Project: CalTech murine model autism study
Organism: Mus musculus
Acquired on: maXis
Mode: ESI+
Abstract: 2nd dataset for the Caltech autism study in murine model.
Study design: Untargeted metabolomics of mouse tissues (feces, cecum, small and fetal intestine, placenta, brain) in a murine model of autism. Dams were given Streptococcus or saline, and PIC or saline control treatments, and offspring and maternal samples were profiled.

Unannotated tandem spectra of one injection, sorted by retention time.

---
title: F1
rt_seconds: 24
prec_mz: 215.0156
ms2:
  84.9635: 5
  113.9625: 9
  128.9893: 3
  135.0081: 5
  136.0518: 3
  150.9958: 3
  151.0227: 5
  155.0420: 3
  165.0054: 3
  178.9685: 4
  193.0015: 9
  204.9725: 4
  211.0175: 4
  215.0158: 100

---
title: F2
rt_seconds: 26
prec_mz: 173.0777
ms2:
  84.9600: 6
  113.0190: 5
  116.0721: 9
  129.9951: 8
  131.9303: 10
  142.9778: 10
  149.9385: 18
  152.9670: 8
  153.9655: 12
  155.1069: 5
  155.9677: 7
  156.0611: 6
  173.0781: 100

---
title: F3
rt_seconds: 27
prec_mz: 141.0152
ms2:
  80.0249: 6
  97.9728: 16
  98.9844: 9
  101.0056: 33
  113.0199: 8
  113.9610: 14
  114.9710: 7
  141.0150: 100

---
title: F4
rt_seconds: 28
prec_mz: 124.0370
ms2:
  106.9908: 50
  124.0358: 100

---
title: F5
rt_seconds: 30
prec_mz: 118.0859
ms2:
  101.0201: 17
  118.0857: 100

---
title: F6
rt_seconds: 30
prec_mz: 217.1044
ms2:
  85.0249: 9
  101.0010: 7
  133.9745: 8
  139.0014: 9
  144.9544: 8
  146.9943: 8
  148.9504: 7
  159.0652: 18
  172.0997: 8
  174.9872: 19
  190.9884: 9
  198.9987: 8
  211.0086: 14
  217.1060: 100

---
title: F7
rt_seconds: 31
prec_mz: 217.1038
ms2:
  85.0287: 5
  85.0602: 12
  128.0700: 25
  132.1016: 6
  141.0121: 5
  160.9143: 4
  172.0952: 6
  174.9895: 22
  193.0006: 5
  201.0293: 6
  206.8420: 5
  209.1968: 4
  217.1051: 100

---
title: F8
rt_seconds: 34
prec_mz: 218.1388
ms2:
  85.0280: 26
  100.9987: 7
  127.0347: 11
  130.0842: 8
  131.0020: 11
  133.0481: 13
  157.9888: 7
  162.0101: 13
  163.0165: 10
  166.9868: 12
  198.9880: 9
  218.1413: 100

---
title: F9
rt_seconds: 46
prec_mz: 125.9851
ms2:
  84.9593: 100
  96.9933: 4
  102.9683: 8
  125.9838: 10

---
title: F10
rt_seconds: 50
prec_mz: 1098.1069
ms2:
  115.0562: 2
  144.9907: 3
  160.0753: 100
  161.0766: 10
  175.0496: 4
  177.0110: 2
  177.1017: 92
  178.1039: 10
  179.1084: 3
  412.0430: 2
  580.4275: 2
  599.7148: 2
  922.0197: 4
  1005.9471: 3

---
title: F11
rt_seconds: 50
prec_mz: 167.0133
ms2:
  84.9585: 100
  103.9739: 14
  125.8564: 11
  125.9822: 39
  126.9826: 11
  130.9656: 8
  135.9691: 19
  143.9968: 18
  148.9550: 11
  149.0125: 11
  151.0254: 9
  151.0967: 10
  162.0036: 22
  162.9855: 8

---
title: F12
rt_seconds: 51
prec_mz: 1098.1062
ms2:
  105.0687: 1
  117.0625: 1
  149.0119: 1
  160.0491: 3
  160.0750: 100
  161.0798: 14
  177.1013: 84
  178.1078: 9
  179.1066: 2
  540.9177: 2
  836.7089: 1
  904.6130: 1
  922.0129: 3
  944.0127: 2
